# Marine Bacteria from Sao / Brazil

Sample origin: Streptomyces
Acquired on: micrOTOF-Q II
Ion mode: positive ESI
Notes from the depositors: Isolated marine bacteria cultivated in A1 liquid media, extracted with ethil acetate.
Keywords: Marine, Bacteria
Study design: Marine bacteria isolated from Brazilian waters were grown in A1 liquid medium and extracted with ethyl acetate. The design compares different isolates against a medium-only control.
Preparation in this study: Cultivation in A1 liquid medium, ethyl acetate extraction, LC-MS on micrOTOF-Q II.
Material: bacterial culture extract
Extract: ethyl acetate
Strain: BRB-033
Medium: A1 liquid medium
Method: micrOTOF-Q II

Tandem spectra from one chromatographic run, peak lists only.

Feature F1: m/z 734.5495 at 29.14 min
m/e,intensity
101.068,1.00
119.088,0.20
261.225,0.29
262.233,0.19
291.229,0.42
292.241,0.23
305.253,0.18
313.207,0.20
349.266,0.23
379.281,0.21
399.230,0.34
525.383,0.82
526.393,0.28
583.416,0.83
591.528,0.23
592.526,0.22
717.506,0.89
717.691,0.20
718.520,0.80
731.480,0.24
732.515,0.59
732.821,0.29

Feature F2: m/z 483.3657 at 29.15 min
m/e,intensity
91.052,0.21
103.053,0.24
105.069,0.39
107.051,0.38
119.061,0.09
121.062,0.44
133.082,0.10
135.086,0.26
267.152,0.34
283.177,0.31
285.168,0.12
287.241,0.09
291.228,0.89
335.255,1.00
343.210,0.51
357.133,0.13
409.157,0.22
465.376,0.11
469.355,0.37
480.545,0.09
481.284,0.15
481.531,0.13

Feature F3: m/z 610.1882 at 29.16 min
m/e,intensity
149.044,0.08
167.056,0.11
267.000,0.06
281.050,0.11
285.011,0.09
299.062,0.15
300.062,0.04
355.070,1.00
356.070,0.39
357.068,0.24
358.069,0.05
371.099,0.06
373.083,0.06
402.969,0.04
415.036,0.10
416.034,0.04
418.996,0.08
489.055,0.07
490.053,0.04
577.126,0.07
578.126,0.04
610.184,0.26

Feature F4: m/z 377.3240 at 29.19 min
m/e,intensity
97.091,0.62
105.030,0.26
109.101,0.70
112.087,0.30
178.078,0.26
251.106,0.27
263.085,0.32
285.251,0.30
289.107,0.30
291.274,0.32
299.215,1.00
301.242,0.25
302.192,0.27
305.134,0.25
331.203,0.28
335.156,0.37
339.257,0.25
353.168,0.29
359.282,0.34
360.305,0.29
375.161,0.52
375.273,0.72

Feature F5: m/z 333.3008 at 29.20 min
m/e,intensity
91.048,0.40
97.071,0.33
105.066,0.48
118.089,0.40
121.097,0.51
130.047,0.39
144.099,0.40
148.100,0.24
260.201,0.23
285.265,0.24
287.174,0.09
290.136,0.15
292.255,0.24
297.885,0.07
298.177,0.31
303.975,0.09
304.303,0.14
315.212,0.37
316.186,0.30
318.853,0.18
331.199,1.00

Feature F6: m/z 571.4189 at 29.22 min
m/e,intensity
111.057,0.09
283.246,0.10
291.230,1.00
299.244,0.09
311.182,0.26
331.258,0.19
333.270,0.13
335.272,0.13
357.132,0.16
359.223,0.09
371.226,0.41
403.216,0.10
423.301,0.16
437.297,0.10
448.147,0.09
481.354,0.22
513.220,0.09
517.333,0.09
553.453,0.12
556.397,0.10
557.413,0.25
569.572,0.13

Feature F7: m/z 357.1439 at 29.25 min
m/e,intensity
93.080,0.04
106.064,0.03
107.087,0.04
120.090,0.03
257.084,0.02
259.159,0.03
271.141,0.02
281.282,0.02
288.132,0.04
296.271,0.02
300.097,0.02
303.155,0.06
310.315,0.02
321.288,0.05
324.080,0.03
331.265,0.02
337.235,0.02
339.250,0.04
340.205,0.03
341.283,0.05
355.281,0.61
357.145,1.00

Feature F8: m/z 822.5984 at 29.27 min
m/e,intensity
105.063,0.03
121.064,0.04
147.083,0.02
291.231,0.10
292.231,0.03
323.183,0.02
335.262,0.03
423.312,0.02
468.321,0.02
487.283,0.04
488.297,0.03
556.382,0.03
613.432,0.21
614.439,0.14
615.443,0.07
671.479,0.02
672.474,0.03
673.475,0.02
805.564,0.10
806.568,0.15
807.569,0.05
822.591,1.00

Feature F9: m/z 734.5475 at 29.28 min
m/e,intensity
121.066,0.02
261.221,0.02
291.229,0.07
305.244,0.03
323.181,0.02
335.252,0.02
345.273,0.02
349.263,0.03
399.251,0.03
443.265,0.02
468.347,0.02
525.375,0.14
526.378,0.04
583.421,0.13
584.424,0.03
590.519,0.02
717.514,0.13
718.517,0.08
731.565,0.02
732.553,0.04
732.810,0.03
734.537,1.00

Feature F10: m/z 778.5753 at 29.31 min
m/e,intensity
119.080,0.02
121.065,0.03
131.079,0.02
133.086,0.02
135.080,0.02
291.230,0.07
292.236,0.02
299.190,0.02
305.242,0.02
335.258,0.05
336.268,0.02
367.218,0.02
443.260,0.03
569.402,0.12
570.404,0.10
571.401,0.02
627.442,0.07
628.443,0.02
761.540,0.14
762.541,0.11
763.541,0.02
778.566,1.00

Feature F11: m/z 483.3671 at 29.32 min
m/e,intensity
91.051,0.09
103.053,0.08
107.078,0.13
119.048,0.07
121.062,0.21
135.078,0.08
270.316,0.13
283.172,0.14
287.230,0.17
291.233,0.37
335.256,0.34
343.211,0.14
357.140,0.15
409.156,0.16
423.297,0.10
429.365,0.08
430.357,0.08
447.364,0.08
480.549,1.00
480.699,0.10
481.308,0.17
481.552,0.97

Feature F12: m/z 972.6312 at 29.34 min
m/e,intensity
92.058,0.10
117.068,0.25
121.061,0.12
130.153,0.08
274.109,0.09
280.132,0.11
295.993,0.09
309.118,0.09
319.266,0.09
326.106,0.13
357.151,0.31
428.218,0.08
487.502,0.09
522.801,0.09
571.510,0.09
575.417,0.09
581.877,0.10
589.273,0.09
630.189,0.11
825.382,0.09
838.516,0.10
972.629,1.00

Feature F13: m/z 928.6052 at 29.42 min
m/e,intensity
92.054,0.72
163.074,0.55
164.070,0.54
293.231,0.64
311.137,0.69
336.945,0.61
357.130,1.00
379.233,0.60
400.310,0.58
423.332,0.93
466.781,0.58
473.252,0.61
496.328,0.84
497.317,0.58
506.103,0.52
513.272,0.73
521.329,0.57
632.358,0.55
662.113,0.55
691.329,0.60
722.780,0.54
874.012,0.54

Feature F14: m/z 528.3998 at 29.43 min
m/e,intensity
105.001,0.16
105.072,0.15
119.088,0.14
121.063,0.30
289.201,0.13
291.229,1.00
292.232,0.19
311.182,0.24
327.196,0.27
331.237,0.10
335.257,0.25
357.139,0.21
422.186,0.33
437.327,0.33
470.155,0.36
471.154,0.18
509.407,0.10
513.354,0.23
514.380,0.11
526.298,0.17
526.453,0.24
528.398,0.89

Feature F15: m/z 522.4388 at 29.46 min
m/e,intensity
105.035,0.03
107.081,0.03
145.121,1.00
146.127,0.10
270.072,0.09
270.320,0.03
288.088,0.09
289.108,0.03
289.237,0.03
300.073,0.05
344.070,0.05
357.131,0.05
365.188,0.03
366.217,0.03
385.180,0.03
463.289,0.03
503.309,0.04
505.398,0.10
506.421,0.03
520.177,0.09
520.353,0.05
520.511,0.04

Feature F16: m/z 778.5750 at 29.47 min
m/e,intensity
121.067,0.03
131.071,0.01
133.090,0.01
261.218,0.02
291.230,0.07
292.234,0.02
299.183,0.02
305.251,0.01
317.250,0.02
335.259,0.05
336.261,0.02
443.266,0.04
444.266,0.01
569.402,0.19
570.406,0.10
571.408,0.02
627.444,0.03
628.443,0.02
761.541,0.12
762.542,0.09
763.549,0.02
778.564,1.00

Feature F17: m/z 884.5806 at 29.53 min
m/e,intensity
92.052,0.41
135.079,0.43
163.088,0.42
284.818,0.34
291.219,0.29
292.223,0.41
310.222,0.32
312.310,0.31
313.943,0.31
339.064,0.33
357.143,1.00
371.032,0.34
401.325,0.32
425.296,0.33
449.324,0.37
480.327,0.34
553.397,0.32
589.451,0.37
619.436,0.32
644.234,0.31
699.373,0.29
751.241,0.34

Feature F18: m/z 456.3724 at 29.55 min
m/e,intensity
91.050,0.03
105.071,0.03
107.050,0.03
119.081,0.03
121.071,0.02
261.226,0.03
281.171,0.03
299.184,0.12
305.247,1.00
306.249,0.27
439.339,0.08
440.347,0.03
454.432,0.05

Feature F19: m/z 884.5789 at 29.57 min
m/e,intensity
91.052,0.32
116.057,0.15
147.084,0.21
163.083,0.25
251.095,0.18
278.245,0.19
324.087,0.15
357.149,0.26
368.123,0.16
369.376,0.27
407.346,0.17
417.255,0.15
423.305,0.41
424.796,0.16
461.305,0.19
495.228,0.15
506.269,0.16
569.327,0.25
615.424,1.00
689.572,0.16
751.278,0.17
853.581,0.16

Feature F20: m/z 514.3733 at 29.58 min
m/e,intensity
101.059,1.00
105.070,0.31
107.072,0.16
136.068,0.19
151.081,0.17
261.216,0.21
277.219,0.21
291.228,0.41
292.236,0.22
311.233,0.17
327.185,0.22
357.169,0.44
376.315,0.31
377.095,0.18
377.312,0.17
457.195,0.18
463.382,0.20
495.352,0.19
498.386,0.22
499.330,0.16
512.344,0.37
512.492,0.59

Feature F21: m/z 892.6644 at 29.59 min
m/e,intensity
257.097,0.48
270.041,0.49
299.226,0.47
311.191,0.81
316.110,0.51
325.214,0.43
362.139,0.42
380.232,0.44
423.312,1.00
424.303,0.72
493.335,0.40
500.215,0.41
512.337,0.48
523.271,0.47
528.136,0.43
542.254,0.39
551.404,0.42
607.957,0.47
681.381,0.39
754.214,0.41
877.608,0.80
878.620,0.62

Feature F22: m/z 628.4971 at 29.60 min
m/e,intensity
107.049,0.08
121.062,0.12
269.181,0.06
287.228,0.05
291.231,0.19
297.169,0.07
305.242,0.09
331.260,0.05
335.258,0.24
337.205,0.07
355.210,1.00
357.147,0.09
371.217,0.05
399.238,0.06
413.248,0.10
415.253,0.31
416.262,0.07
481.349,0.56
489.307,0.05
539.398,0.10
557.403,0.05
615.446,0.46

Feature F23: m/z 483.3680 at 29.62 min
m/e,intensity
100.110,0.07
101.063,0.21
105.062,0.11
107.057,0.08
115.070,0.09
133.091,0.10
283.179,0.18
287.233,0.12
291.228,0.36
292.239,0.14
335.256,0.29
409.167,0.24
409.359,0.13
410.163,0.10
423.393,0.07
424.307,0.07
442.262,0.10
447.372,0.11
465.379,0.08
480.546,0.94
481.312,0.77
481.552,1.00

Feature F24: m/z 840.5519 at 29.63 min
m/e,intensity
91.052,0.08
92.059,0.04
101.054,0.04
109.102,0.05
117.079,0.08
119.080,0.05
163.079,0.06
341.334,0.04
342.244,0.05
361.231,0.04
395.368,0.05
413.246,0.05
423.293,0.10
425.298,0.09
427.501,0.04
447.292,0.04
503.293,0.04
505.222,0.04
519.076,0.04
541.318,0.04
573.470,0.04
840.542,1.00

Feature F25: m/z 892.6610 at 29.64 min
m/e,intensity
141.154,0.69
283.167,1.00
299.729,0.78
332.071,0.64
358.139,0.73
375.284,0.80
380.098,0.73
394.225,0.71
395.336,0.73
423.284,0.67
429.247,0.75
433.300,0.78
441.300,0.64
443.222,0.67
485.438,0.87
487.233,0.85
495.360,0.76
526.266,0.69
578.362,0.67
580.598,0.76
677.507,0.73
715.510,0.78

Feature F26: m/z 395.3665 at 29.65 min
m/e,intensity
95.079,0.13
105.067,0.23
111.110,0.05
116.061,0.11
117.082,0.05
133.099,0.05
134.109,0.06
135.072,0.05
138.134,0.06
145.105,0.06
313.284,0.05
329.334,0.06
345.322,0.07
351.272,0.07
352.210,0.05
357.147,0.60
361.301,0.10
362.156,0.06
377.316,0.11
378.328,0.12
393.203,0.13
395.363,1.00

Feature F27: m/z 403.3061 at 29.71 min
m/e,intensity
99.032,0.12
105.063,0.12
111.136,0.13
149.026,0.11
260.073,0.15
263.107,0.11
268.254,0.11
275.114,0.43
276.111,0.12
277.207,0.31
285.163,0.11
289.135,0.16
295.232,0.32
296.240,0.24
305.163,0.29
306.170,0.13
346.161,0.11
347.173,1.00
348.178,0.23
359.270,0.14
385.301,0.13
401.339,0.23

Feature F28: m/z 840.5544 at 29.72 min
m/e,intensity
91.051,0.10
92.051,0.06
117.068,0.04
121.061,0.07
163.076,0.09
164.077,0.08
291.236,0.12
324.306,0.03
335.251,0.04
336.258,0.03
391.249,0.03
423.296,0.04
425.293,0.10
441.244,0.04
515.261,0.03
599.895,0.03
662.462,0.03
728.339,0.03
823.539,0.06
824.534,0.04
825.478,0.03
840.543,1.00

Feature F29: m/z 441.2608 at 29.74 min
m/e,intensity
101.058,0.11
103.049,0.08
119.051,0.10
121.061,0.18
267.194,0.09
287.240,0.08
291.232,0.47
298.235,0.09
299.176,0.09
305.252,0.19
324.075,0.13
357.155,0.35
359.142,0.10
368.297,0.08
398.172,0.11
399.168,0.10
405.329,0.09
422.361,0.08
423.354,0.08
439.300,0.19
439.396,0.14
441.265,1.00

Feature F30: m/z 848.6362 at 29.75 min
m/e,intensity
117.090,0.30
129.085,0.36
310.179,0.27
317.209,0.27
325.119,0.27
350.269,0.26
357.156,0.26
359.044,0.29
377.312,0.36
398.163,0.27
423.301,0.32
425.285,1.00
439.278,0.28
496.221,0.32
497.403,0.30
499.357,0.42
531.361,0.27
749.467,0.28
786.317,0.27
832.580,0.27
833.607,0.49
848.630,0.74
